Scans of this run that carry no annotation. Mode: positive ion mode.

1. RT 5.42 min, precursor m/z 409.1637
79.9318[0.076]
167.9624[0.071]
175.1104[0.110]
193.8175[0.072]
214.9090[0.078]
216.1851[0.077]
244.1611[0.072]
256.8821[0.081]
279.8755[0.078]
287.0148[0.070]
289.1451[0.072]
292.8972[0.073]
316.1141[0.077]
321.1999[0.362]
323.2122[0.085]
333.8255[0.071]
339.2106[0.194]
350.8640[0.104]
353.1327[0.074]
367.1436[0.073]
389.6796[0.094]
409.1648[1.000]

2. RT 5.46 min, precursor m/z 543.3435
260.1543[0.077]
268.2600[0.045]
270.1773[1.000]
271.1810[0.670]
272.1820[0.150]
274.1727[0.530]
275.1731[0.093]
282.1398[0.106]
286.1718[0.697]
287.1728[0.205]
288.1854[0.051]
313.1385[0.054]
315.1988[0.043]
329.8724[0.042]
339.8562[0.042]
385.7787[0.043]
408.8509[0.042]
410.8402[0.053]
420.6832[0.045]
424.4653[0.074]
428.8419[0.068]
446.8406[0.066]

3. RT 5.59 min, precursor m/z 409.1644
127.0877[0.046]
211.0656[0.048]
242.9147[0.048]
299.9007[0.052]
302.8530[0.046]
315.7924[0.053]
316.1141[0.067]
316.8407[0.074]
321.1130[0.051]
321.1962[0.066]
331.0186[0.051]
332.8545[0.092]
339.2112[0.258]
340.2187[0.067]
341.2196[0.051]
350.8578[0.046]
357.2245[0.164]
358.2460[0.046]
370.8737[0.112]
371.8907[0.059]
386.9750[0.047]
409.1631[1.000]

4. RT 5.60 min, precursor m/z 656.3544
100.0224[0.113]
125.9958[0.117]
192.0438[0.097]
239.0752[0.114]
270.1760[1.000]
271.1837[0.194]
272.1926[0.830]
273.1982[0.235]
279.1152[0.102]
281.1305[0.854]
282.0025[0.107]
282.1287[0.344]
289.0030[0.093]
299.9868[0.100]
339.0499[0.096]
371.8272[0.094]
388.8829[0.108]
409.1689[0.105]
460.7978[0.093]
537.6429[0.110]
555.7896[0.093]
581.2128[0.107]

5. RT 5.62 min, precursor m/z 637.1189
175.0575[0.121]
260.1563[0.264]
261.1624[0.141]
276.9255[0.123]
289.0005[0.128]
294.9309[0.112]
320.9932[0.152]
333.9808[0.278]
376.9690[0.079]
406.4694[0.102]
437.1782[0.122]
459.0937[0.229]
492.1062[0.097]
492.8295[0.079]
534.0679[0.186]
535.0724[0.128]
536.0723[1.000]
537.0778[0.290]
538.0733[0.136]
539.0707[0.146]
559.1540[0.105]
637.1143[0.161]

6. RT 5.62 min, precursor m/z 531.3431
260.1574[0.064]
261.1655[0.035]
270.1762[0.488]
271.1803[0.151]
272.1931[1.000]
273.1965[0.179]
274.1715[0.060]

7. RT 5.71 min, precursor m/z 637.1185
175.0570[0.099]
260.1579[0.346]
261.1593[0.117]
276.9238[0.161]
289.0043[0.065]
294.1714[0.054]
294.9316[0.075]
333.9813[0.124]
334.9796[0.090]
389.8563[0.046]
446.8464[0.063]
459.0922[0.145]
460.0908[0.069]
492.1122[0.112]
493.1046[0.045]
534.0836[0.045]
535.5852[0.048]
536.0742[1.000]
537.0770[0.341]
538.0748[0.114]
559.1424[0.062]
637.1175[0.062]

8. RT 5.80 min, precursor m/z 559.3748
270.1779[0.221]
271.1831[0.092]
272.1929[0.715]
273.1968[0.173]
274.1716[0.048]
274.1985[0.049]
288.1877[1.000]
289.1897[0.199]
290.1927[0.066]

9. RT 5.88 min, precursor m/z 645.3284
162.0781[0.101]
169.0442[0.147]
245.1037[0.101]
272.1857[0.124]
296.0004[0.103]
315.0970[0.180]
321.1985[0.152]
323.2087[0.101]
337.0947[0.142]
339.2090[0.137]
340.2119[0.145]
341.1702[0.113]
353.2207[0.263]
432.7628[0.129]
473.2892[0.116]
475.2014[0.180]
484.9615[0.118]
489.3033[0.111]
499.2728[0.139]
500.2855[0.175]
537.3062[0.132]
645.3275[1.000]

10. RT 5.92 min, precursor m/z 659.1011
168.0055[0.035]
197.0383[0.088]
279.1086[0.042]
281.1307[1.000]
282.1321[0.155]
283.1349[0.041]
514.0860[0.038]
659.1000[0.165]

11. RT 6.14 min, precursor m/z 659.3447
176.2203[0.161]
195.0795[0.119]
197.0401[0.176]
213.1107[0.122]
251.0813[0.113]
279.1144[0.516]
280.1147[0.313]
281.1293[0.908]
282.1360[0.207]
315.9832[0.132]
333.9764[0.166]
347.1701[0.117]
367.2323[0.292]
427.3346[0.124]
465.9701[0.111]
467.2634[0.115]
475.1040[0.124]
485.1324[0.128]
490.2203[0.138]
513.2905[0.140]
550.7135[0.117]
659.3409[1.000]

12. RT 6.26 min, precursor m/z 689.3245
203.0161[0.228]
245.0258[0.525]
313.1260[0.240]
317.1227[0.294]
349.1409[0.228]
355.1365[0.235]
374.1476[0.242]
391.0803[0.573]
391.1535[0.699]
392.1594[0.226]
409.1632[0.662]
433.1700[0.299]
478.1872[0.231]
519.1950[0.537]
520.2036[0.215]
528.6928[0.304]
537.2043[0.993]
538.2127[0.311]
543.2616[0.253]
555.2239[0.315]
561.2810[0.555]
689.3218[1.000]

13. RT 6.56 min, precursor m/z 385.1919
105.9543[0.168]
124.0808[0.171]
135.1147[0.263]
136.0226[0.174]
143.9801[0.158]
144.9864[0.345]
160.9557[0.171]
174.0513[0.158]
179.9736[0.166]
196.9728[0.168]
223.8587[0.161]
244.9325[0.166]
284.0105[0.163]
291.8572[0.192]
310.3002[1.000]
311.3033[0.337]
321.0205[0.279]
324.1208[0.168]
344.1456[0.232]
362.1471[0.179]
364.8909[0.182]
367.0276[0.226]

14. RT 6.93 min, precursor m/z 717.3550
129.0539[0.137]
245.0270[0.709]
263.0385[0.308]
317.1170[0.190]
333.1444[0.153]
345.1422[0.169]
373.1451[0.225]
391.0808[0.268]
391.1516[0.322]
392.1654[0.137]
409.1646[0.416]
410.1697[0.157]
437.1914[0.197]
455.1790[0.199]
459.1788[0.178]
469.1939[0.153]
520.2017[0.157]
525.2092[0.148]
538.2117[0.167]
589.3101[0.136]
714.3901[0.153]
717.3554[1.000]

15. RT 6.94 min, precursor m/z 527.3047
129.0535[0.154]
211.1229[0.466]
244.1642[0.161]
261.0625[0.159]
270.1759[0.226]
272.1921[0.164]
273.2220[0.161]
315.1834[0.648]
316.1834[0.216]
343.1017[0.161]
346.9849[0.147]
357.1788[0.929]
358.1793[0.283]
381.2501[0.439]
382.2538[0.219]
409.8167[0.154]
439.1585[0.152]
508.2870[0.169]
511.3140[0.271]
525.3205[0.249]
525.5679[0.150]
527.3051[1.000]

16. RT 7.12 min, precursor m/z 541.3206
168.9781[0.112]
169.0399[0.172]
187.0490[0.153]
205.9048[0.110]
211.1237[0.765]
212.1246[0.108]
255.2144[0.108]
298.2324[0.146]
300.1339[0.115]
342.2107[0.110]
357.1785[0.502]
358.1819[0.232]
371.1932[0.282]
394.8441[0.117]
395.2650[0.692]
395.4777[0.187]
396.2771[0.180]
402.0383[0.112]
428.8450[0.132]
497.8673[0.117]
539.3439[0.318]
541.3196[1.000]

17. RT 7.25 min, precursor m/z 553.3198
190.8411[0.111]
211.1234[0.441]
214.0351[0.105]
237.1372[0.214]
268.1653[0.199]
270.1758[0.141]
282.1428[0.118]
282.1762[0.105]
290.1273[0.126]
299.1124[0.105]
303.1023[0.123]
310.6739[0.103]
357.0194[0.106]
357.1774[0.391]
368.0836[0.105]
375.3372[0.105]
383.1974[0.127]
407.2614[0.394]
411.2474[0.100]
535.3109[0.118]
537.4815[0.098]
553.3214[1.000]

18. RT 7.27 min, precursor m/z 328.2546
159.0621[0.126]
172.0686[0.155]
175.0556[0.112]
182.9908[0.041]
184.8791[0.038]
185.0764[0.077]
186.0879[0.105]
186.9973[0.042]
203.0520[0.040]
203.0917[0.038]
211.0937[0.054]
223.1035[0.048]
227.0849[0.058]
236.0982[0.041]
244.1487[0.044]
251.1349[0.040]
270.1812[0.040]
282.9586[0.043]
290.8965[0.042]
291.8878[0.039]
326.2392[0.265]
328.2537[1.000]

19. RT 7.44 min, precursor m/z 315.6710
93.0640[0.444]
98.9709[0.701]
130.0557[0.590]
148.9943[0.514]
151.8058[0.451]
174.0828[0.423]
175.0574[0.965]
185.0053[0.715]
185.0441[0.611]
188.0651[0.534]
209.0787[0.618]
210.0209[0.423]
227.0850[0.653]
227.8734[0.437]
240.1312[0.458]
241.0352[0.458]
245.0968[1.000]
246.1044[0.437]
255.1203[0.847]
285.7862[0.465]
299.1124[0.493]
313.1892[0.632]

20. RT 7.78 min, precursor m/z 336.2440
134.9969[0.102]
151.0372[0.109]
151.9553[0.100]
156.0900[0.100]
157.0183[0.148]
163.2095[0.134]
165.8937[0.102]
178.0999[0.136]
187.0762[0.100]
187.1034[0.119]
189.0319[0.134]
209.1052[0.109]
224.1210[1.000]
225.1236[0.211]
255.1208[0.132]
257.0958[0.107]
260.8858[0.100]
279.8688[0.117]
288.2900[0.109]
294.9106[0.107]
300.8832[0.117]
336.2467[0.230]

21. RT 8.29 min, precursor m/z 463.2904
145.1148[0.097]
232.0357[0.061]
239.0484[0.093]
257.2407[0.089]
295.1874[0.160]
305.1245[0.061]
313.1945[0.127]
314.1996[0.071]
331.2026[0.320]
332.2070[0.109]
333.1593[0.061]
348.0602[0.057]
349.0182[0.062]
349.2338[0.059]
350.3238[0.062]
351.1674[0.659]
352.1678[0.144]
378.2368[0.058]
418.4953[0.058]
439.0960[0.057]
439.7215[0.065]
463.2912[1.000]

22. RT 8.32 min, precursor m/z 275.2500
117.0856[0.140]
124.9064[0.116]
131.0420[0.135]
137.0219[0.140]
140.9142[0.123]
142.8498[0.138]
144.0792[0.145]
144.9711[0.153]
147.0614[0.350]
152.9204[0.118]
159.0587[0.111]
166.1192[0.133]
175.0569[1.000]
176.0602[0.394]
187.0463[0.123]
188.0648[0.382]
189.0708[0.239]
234.1250[0.128]
253.9386[0.128]
260.1442[0.118]
262.1402[0.163]
263.1395[0.121]

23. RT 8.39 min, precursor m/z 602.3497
208.0108[0.053]
220.7715[0.057]
230.1429[0.056]
274.1340[0.067]
286.1697[0.049]
292.1420[0.148]
293.1449[0.063]
298.1397[0.050]
301.2032[0.071]
321.1990[0.181]
339.2056[0.151]
348.2072[0.050]
422.2839[0.059]
457.1757[0.052]
472.7009[0.054]
482.3064[0.085]
483.6877[0.051]
485.4654[0.054]
490.2248[0.085]
542.3309[0.206]
544.3279[0.065]
602.3502[1.000]

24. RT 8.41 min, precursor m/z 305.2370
112.0950[0.750]
124.9464[0.617]
200.0250[0.735]
202.8905[0.735]
220.8749[0.808]
223.1005[0.926]
223.8885[1.000]
231.9267[1.000]
234.9383[0.955]
235.0602[0.617]
237.0309[0.662]
242.8916[0.794]
252.0309[0.662]
255.0110[0.808]
258.0343[0.750]
259.0801[0.808]
265.1243[0.764]
266.1520[0.926]
283.1527[0.677]
286.1753[0.926]
302.8842[0.941]
303.2062[0.764]

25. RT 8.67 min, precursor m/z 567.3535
153.8393[0.154]
156.0602[0.144]
158.9545[0.144]
188.1442[0.186]
226.9415[0.385]
241.9099[0.139]
277.1668[1.000]
278.1693[0.355]
289.1958[0.127]
303.6947[0.127]
312.2079[0.149]
313.1685[0.127]
322.8655[0.146]
324.3468[0.136]
327.1514[0.784]
328.1516[0.139]
329.1631[0.340]
366.2790[0.136]
452.8184[0.129]
461.8317[0.139]
476.3318[0.129]
543.1082[0.139]

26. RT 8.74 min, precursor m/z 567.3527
123.9656[0.095]
175.2052[0.078]
217.0956[0.078]
244.1611[0.068]
277.1704[1.000]
278.1721[0.167]
279.1854[0.225]
280.8413[0.081]
288.1786[0.103]
326.8916[0.070]
327.1491[0.894]
328.1511[0.160]
329.1643[0.125]
330.1707[0.113]
341.2143[0.074]
371.1525[0.081]
407.1675[0.096]
407.2237[0.074]
490.8533[0.075]
516.8267[0.079]
564.3594[0.092]
567.3605[0.104]

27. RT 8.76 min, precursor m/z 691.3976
114.0429[0.056]
310.8633[0.067]
327.9101[0.053]
389.1968[0.058]
422.8482[0.059]
444.8415[0.052]
464.2199[0.060]
512.7335[0.061]
525.4631[0.067]
549.4700[0.097]
550.4644[0.066]
557.2302[0.062]
584.7139[0.063]
585.7725[0.056]
611.5844[0.058]
622.2704[0.063]
634.9421[0.059]
653.2722[0.057]
667.3368[0.060]
689.4032[0.070]
689.5137[0.055]
691.3986[1.000]

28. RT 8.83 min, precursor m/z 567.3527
122.0903[0.070]
158.9581[0.063]
226.9464[0.106]
277.1689[1.000]
278.1712[0.238]
279.1796[0.170]
282.2831[0.070]
288.3474[0.064]
298.1774[0.067]
300.9039[0.068]
314.2038[0.097]
327.1497[0.405]
328.1557[0.071]
329.1659[0.083]
390.8406[0.062]
402.8284[0.063]
442.7924[0.062]
496.8072[0.065]
505.3565[0.123]
564.3686[0.074]
565.2991[0.073]
567.3462[0.121]

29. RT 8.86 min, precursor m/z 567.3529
157.8394[0.134]
158.9596[0.187]
226.9421[0.243]
236.1319[0.117]
240.9673[0.106]
248.9207[0.106]
253.0582[0.117]
271.1694[0.109]
277.1689[1.000]
278.1741[0.156]
296.2024[0.104]
327.1534[0.373]
328.1595[0.122]
329.1750[0.108]
390.8470[0.117]
392.2214[0.147]
459.7225[0.113]
484.3835[0.111]
504.3478[0.178]
525.3537[0.135]
532.3430[0.124]
567.3557[0.219]

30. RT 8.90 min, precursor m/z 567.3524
138.8253[0.074]
173.0739[0.078]
183.7800[0.087]
198.0634[0.065]
210.0583[0.070]
226.9427[0.133]
239.1244[0.073]
277.0740[0.070]
277.1714[1.000]
278.1719[0.171]
279.1850[0.182]
284.1476[0.074]
300.6866[0.077]
312.1797[0.067]
313.1723[0.114]
327.1482[0.348]
328.1550[0.112]
330.1686[0.078]
454.2374[0.072]
532.3367[0.122]
565.6191[0.070]
567.3536[0.103]

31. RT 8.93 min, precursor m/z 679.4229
123.1122[0.138]
184.0659[0.279]
324.9167[0.167]
327.2117[0.162]
329.1539[0.146]
332.1559[0.138]
339.2990[0.135]
376.8764[0.149]
394.1488[0.159]
396.8149[0.141]
480.8223[0.149]
495.3452[0.135]
531.9254[0.143]
535.1737[0.138]
537.4738[0.212]
539.4905[0.143]
555.3536[0.149]
563.7427[0.138]
616.7454[0.199]
676.4108[0.143]
677.4074[0.448]
679.4222[1.000]

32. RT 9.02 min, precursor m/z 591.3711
166.0987[0.054]
244.1207[0.056]
250.0517[0.054]
279.1472[0.061]
288.8644[0.057]
305.1975[0.056]
329.2364[0.058]
346.2812[0.073]
349.1111[0.118]
367.1284[0.092]
441.7676[0.051]
452.2218[0.053]
479.2564[0.114]
480.8093[0.051]
490.7079[0.054]
495.4072[0.053]
517.2021[0.058]
521.1541[0.090]
553.1154[0.056]
573.7181[0.052]
589.3458[0.057]
591.3688[1.000]

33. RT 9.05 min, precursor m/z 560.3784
69.0054[0.102]
102.9801[0.105]
109.9030[0.116]
179.0649[0.452]
180.9863[0.105]
181.1140[0.107]
197.0769[0.349]
198.0792[0.149]
220.9304[0.128]
236.1270[0.244]
239.0848[0.309]
240.9104[0.120]
260.1292[0.123]
276.1114[0.158]
391.1967[0.110]
446.2377[0.205]
448.2500[0.237]
451.2245[0.244]
500.3529[0.150]
503.3177[0.231]
558.3613[1.000]
560.3745[0.785]

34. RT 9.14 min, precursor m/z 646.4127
158.9634[0.059]
216.1302[0.064]
223.0886[0.099]
224.0909[0.054]
228.8954[0.077]
235.1212[0.058]
262.1401[0.134]
280.1452[0.096]
283.1159[0.055]
321.1950[0.078]
380.8524[0.071]
392.8547[0.060]
416.8692[0.065]
469.0968[0.054]
484.7469[0.052]
510.7537[0.060]
535.2913[0.059]
558.7525[0.054]
581.4047[0.053]
586.3878[0.083]
644.3994[0.163]
646.4105[1.000]

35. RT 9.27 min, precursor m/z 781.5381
184.0713[0.035]
217.8054[0.038]
301.1257[0.046]
319.7351[0.034]
327.4024[0.036]
363.1414[0.044]
390.8623[0.034]
391.2701[0.844]
392.2742[0.255]
393.2807[0.141]
410.2638[0.035]
413.2551[1.000]
414.2579[0.365]
415.2679[0.066]
420.3610[0.038]
423.0321[0.038]
431.2601[0.046]
466.8537[0.053]
534.8335[0.062]
574.3806[0.037]
640.7895[0.037]
677.8600[0.035]

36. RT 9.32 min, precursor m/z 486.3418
121.0574[0.025]
147.0718[0.029]
175.1051[0.034]
180.1097[0.035]
217.0985[0.061]
220.1306[0.027]
244.0854[0.035]
248.1139[0.033]
253.9354[0.027]
262.0962[0.089]
293.6984[0.027]
310.3409[0.034]
314.2249[0.034]
323.7417[0.028]
374.2198[0.565]
375.2227[0.142]
376.2254[0.032]
405.4635[0.026]
416.3496[0.026]
474.9090[0.030]
484.0246[0.027]
486.3421[1.000]

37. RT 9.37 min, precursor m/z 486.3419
145.0597[0.049]
148.9375[0.054]
183.0419[0.075]
210.9587[0.058]
216.9081[0.055]
221.0612[0.062]
240.9051[0.056]
263.1040[0.058]
289.1890[0.052]
326.7046[0.061]
359.0179[0.057]
364.8453[0.060]
374.2190[0.274]
375.2280[0.238]
391.9091[0.055]
412.9999[0.049]
424.0556[0.053]
442.4535[0.049]
445.3204[0.064]
446.3094[0.092]
451.3466[0.053]
486.3412[1.000]

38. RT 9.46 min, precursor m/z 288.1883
82.9292[0.051]
104.0486[0.045]
121.8750[0.049]
129.0595[0.052]
137.0196[0.062]
146.0536[0.081]
174.0473[0.052]
175.0576[0.924]
176.0586[0.069]
184.0686[0.048]
186.0492[0.501]
187.0505[0.078]
188.0658[0.305]
189.0668[0.078]
200.0636[0.057]
214.0827[0.071]
222.9015[0.047]
235.8874[0.057]
242.1544[0.049]
273.8060[0.046]
286.1724[0.174]
288.1881[1.000]

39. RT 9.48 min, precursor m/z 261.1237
61.0456[0.049]
83.0107[0.063]
99.0560[0.048]
116.0441[0.050]
121.1033[0.057]
126.0270[0.054]
138.8698[0.053]
146.0532[0.130]
147.0641[0.169]
148.0656[0.096]
174.8736[0.064]
175.0570[1.000]
176.0624[0.224]
177.0609[0.077]
186.0872[0.061]
188.0653[0.153]
189.0698[0.088]
215.8168[0.050]
233.0944[0.051]
244.0337[0.061]
249.1185[0.056]
261.1208[0.092]

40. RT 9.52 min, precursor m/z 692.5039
111.1137[0.039]
151.1473[0.036]
226.9416[0.060]
239.2276[0.082]
240.2286[0.038]
249.9511[0.041]
273.1941[0.043]
282.2717[0.128]
299.2087[0.037]
420.8546[0.037]
442.8427[0.037]
504.8149[0.038]
522.3627[0.037]
530.6830[0.041]
547.7581[0.043]
548.3774[0.042]
551.4879[1.000]
552.4902[0.490]
553.5008[0.118]
554.5009[0.091]
633.1040[0.046]
690.4565[0.043]

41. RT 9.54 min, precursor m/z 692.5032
226.9375[0.040]
239.2284[0.050]
240.2391[0.044]
265.9541[0.047]
282.2703[0.050]
314.2725[0.045]
454.2723[0.038]
507.6612[0.032]
521.6719[0.037]
549.4720[0.035]
551.3859[0.031]
551.4885[1.000]
551.5605[0.040]
552.4949[0.370]
553.4974[0.207]
554.4915[0.034]
632.4322[0.036]

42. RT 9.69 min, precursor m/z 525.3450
129.9967[0.045]
154.9738[0.052]
168.9486[0.049]
184.0227[0.046]
228.1797[0.046]
232.2206[0.047]
235.1584[0.152]
243.1800[0.049]
263.1893[0.080]
264.1956[0.046]
281.9257[0.046]
285.1399[1.000]
286.1439[0.170]
287.1375[0.046]
312.8478[0.045]
313.1712[0.735]
314.1753[0.140]
315.1661[0.104]
322.8614[0.045]
454.2035[0.047]
523.4361[0.049]
525.3412[0.266]

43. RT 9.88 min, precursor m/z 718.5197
164.0020[0.050]
226.9432[0.043]
239.2286[0.047]
265.2396[0.034]
339.2737[0.042]
577.5029[1.000]
578.5059[0.411]
579.5093[0.128]

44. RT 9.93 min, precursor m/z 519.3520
130.8281[0.071]
135.0361[0.044]
192.1761[0.045]
195.0073[0.045]
221.0671[0.047]
250.1736[0.052]
260.1506[0.047]
297.1136[0.045]
299.2363[0.052]
319.2943[0.053]
321.2021[0.044]
384.8923[0.044]
387.1237[0.058]
401.0578[0.047]
407.2297[0.349]
408.2354[0.097]
409.2312[0.098]
448.8316[0.047]
449.6748[0.058]
455.2948[0.045]
517.3593[0.116]
519.3511[1.000]

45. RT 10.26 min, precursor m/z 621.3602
263.1888[0.176]
313.1717[1.000]
314.1744[0.230]
315.1682[0.083]
553.3740[0.890]
554.3792[0.350]
555.3755[0.150]

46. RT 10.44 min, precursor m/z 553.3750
263.1893[0.119]
264.1891[0.032]
313.1719[1.000]
314.1749[0.207]
315.1701[0.037]
553.3761[0.185]

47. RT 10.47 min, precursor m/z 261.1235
51.9581[0.093]
87.1179[0.095]
116.1169[0.096]
146.0567[0.160]
147.0641[0.105]
159.0416[0.089]
161.0441[0.108]
161.8579[0.087]
175.0580[1.000]
176.0624[0.134]
188.0620[0.208]
189.0347[0.121]
210.8056[0.089]
220.2044[0.087]
226.1861[0.087]
239.7892[0.085]
241.1927[0.089]
245.1100[0.092]
247.1133[0.090]
248.1235[0.268]
250.9395[0.090]
261.1251[0.378]

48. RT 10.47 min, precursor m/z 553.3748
263.1907[0.061]
264.1948[0.030]
313.1721[1.000]
314.1749[0.183]
315.1702[0.050]
551.3348[0.031]
553.3745[0.328]

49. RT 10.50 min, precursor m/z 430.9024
59.0053[0.096]
90.9744[0.134]
92.0422[0.063]
105.8868[0.073]
143.1543[0.068]
156.9859[0.073]
158.9594[1.000]
159.9580[0.052]
160.9608[0.067]
162.0148[0.049]
189.0100[0.066]
226.9438[0.227]
227.9514[0.063]
236.0188[0.054]
250.1807[0.075]
261.1236[0.050]
283.9632[0.055]
345.2272[0.070]
350.2605[0.062]
389.1654[0.049]
429.2529[0.054]
429.3087[0.051]

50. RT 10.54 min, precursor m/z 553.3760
216.9183[0.048]
312.1656[0.051]
313.1726[1.000]
314.1726[0.147]
315.1714[0.069]
414.9789[0.031]
551.3378[0.098]
553.3730[0.166]

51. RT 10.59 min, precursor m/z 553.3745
108.8857[0.051]
145.9523[0.045]
156.8364[0.041]
163.9345[0.042]
216.8788[0.046]
218.9429[0.041]
256.1272[0.054]
261.7185[0.044]
263.1895[0.159]
265.9638[0.039]
298.9026[0.043]
312.1602[0.041]
313.1721[1.000]
314.1768[0.118]
315.1706[0.042]
316.1565[0.051]
341.9164[0.039]
448.8485[0.043]
479.2535[0.044]
517.0347[0.059]
547.3113[0.048]
553.3721[0.175]

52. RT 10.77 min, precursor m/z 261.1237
85.9042[0.072]
130.0602[0.070]
132.0755[0.075]
142.1115[0.086]
144.0768[0.080]
146.0550[0.072]
147.0628[0.124]
148.0686[0.076]
158.0644[0.075]
162.0488[0.068]
162.0585[0.092]
175.0565[1.000]
176.0620[0.225]
177.0662[0.078]
181.1844[0.077]
186.0493[0.076]
188.0638[0.229]
189.0757[0.173]
195.7663[0.071]
211.0165[0.068]
229.0579[0.072]
261.1211[0.257]

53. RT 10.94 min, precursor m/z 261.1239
107.9310[0.099]
109.9135[0.099]
119.0740[0.093]
134.0510[0.094]
146.0532[0.157]
147.0634[0.226]
160.0360[0.088]
160.1015[0.102]
162.0554[0.200]
174.0466[0.099]
175.0567[1.000]
176.0604[0.311]
177.0597[0.117]
188.0651[0.438]
190.0753[0.261]
203.1200[0.104]
233.1004[0.097]
246.9945[0.088]
248.1199[0.175]
248.1409[0.106]
259.1218[0.093]
261.1217[0.268]

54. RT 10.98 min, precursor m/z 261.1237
60.9120[0.053]
67.0532[0.053]
91.0507[0.061]
117.9546[0.069]
121.9980[0.061]
129.0550[0.072]
147.0623[0.105]
161.0946[0.059]
175.0574[1.000]
176.0117[0.062]
176.0612[0.217]
177.0583[0.094]
187.0549[0.055]
188.0647[0.153]
190.0753[0.074]
200.1037[0.090]
214.7836[0.077]
233.0913[0.065]
234.0884[0.054]
244.1052[0.057]
248.1230[0.059]
261.1262[0.204]

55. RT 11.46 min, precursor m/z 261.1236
82.8893[0.072]
85.9522[0.062]
94.9540[0.054]
128.0447[0.064]
129.0618[0.056]
130.0602[0.064]
132.0389[0.055]
133.0465[0.055]
147.0647[0.097]
148.0658[0.059]
155.1422[0.056]
160.0637[0.073]
166.1782[0.062]
171.8071[0.057]
172.9064[0.056]
175.0571[1.000]
176.0644[0.151]
188.0615[0.090]
189.0669[0.095]
222.1212[0.082]
259.2242[0.067]
261.1258[0.274]

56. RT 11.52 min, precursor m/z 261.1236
53.0824[0.116]
135.0292[0.096]
146.0567[0.177]
147.0637[0.136]
151.8499[0.116]
163.8378[0.102]
174.0469[0.084]
175.0130[0.087]
175.0578[1.000]
176.0589[0.341]
177.0609[0.095]
187.0517[0.104]
188.0646[0.300]
189.0702[0.157]
190.0780[0.136]
216.0798[0.082]
234.0915[0.091]
234.1280[0.080]
247.0601[0.105]
247.8361[0.105]
255.7358[0.080]
259.1730[0.095]

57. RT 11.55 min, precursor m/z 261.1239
66.9555[0.077]
69.9254[0.105]
85.1060[0.088]
111.1074[0.072]
129.8902[0.105]
130.0580[0.108]
138.1395[0.080]
144.1604[0.070]
146.0556[0.103]
147.0665[0.192]
148.0685[0.098]
158.0592[0.092]
162.0476[0.085]
172.1070[0.075]
173.9883[0.092]
175.0580[1.000]
176.0608[0.232]
188.0657[0.253]
190.0725[0.073]
219.0283[0.093]
245.1059[0.147]
248.1216[0.080]

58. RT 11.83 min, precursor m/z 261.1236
75.0646[0.109]
85.0345[0.112]
126.8367[0.134]
146.0580[0.100]
147.0648[0.225]
148.0673[0.100]
148.8598[0.091]
161.0441[0.109]
164.8245[0.121]
175.0568[1.000]
176.0591[0.228]
188.0542[0.125]
189.0702[0.118]
202.0789[0.141]
204.0992[0.107]
214.1138[0.121]
233.0944[0.084]
235.0084[0.121]
247.1070[0.146]
248.1198[0.118]
259.1762[0.109]
261.1222[0.250]

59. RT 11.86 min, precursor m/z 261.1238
104.0486[0.084]
116.0419[0.063]
119.0719[0.060]
121.9256[0.057]
122.0024[0.060]
123.0438[0.096]
123.1343[0.091]
133.0473[0.131]
146.0532[0.059]
147.0622[0.312]
166.0807[0.069]
173.9594[0.059]
175.0572[1.000]
176.0619[0.110]
188.0615[0.131]
190.0424[0.085]
201.0926[0.070]
202.0725[0.064]
233.0974[0.063]
242.1420[0.070]
259.1922[0.057]
261.1252[0.316]

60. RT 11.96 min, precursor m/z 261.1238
92.8876[0.130]
95.1266[0.105]
97.9525[0.145]
146.0524[0.225]
146.0941[0.143]
147.0641[0.490]
148.9593[0.125]
155.0679[0.123]
159.0612[0.120]
162.0478[0.133]
168.2151[0.133]
174.0473[0.105]
175.0563[1.000]
176.0638[0.365]
188.0660[0.378]
208.1026[0.123]
226.2429[0.128]
230.0977[0.133]
242.1420[0.103]
245.0882[0.148]
248.1223[0.143]
261.1227[0.228]

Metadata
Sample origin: Pseudomonas aeruginosa
Instrument: maXis
Sample: strain: clinical isolate; extract: crude extract; method: maXis
Study: Pseudomonas aeruginosa clinic isolates crude extraction Dataset
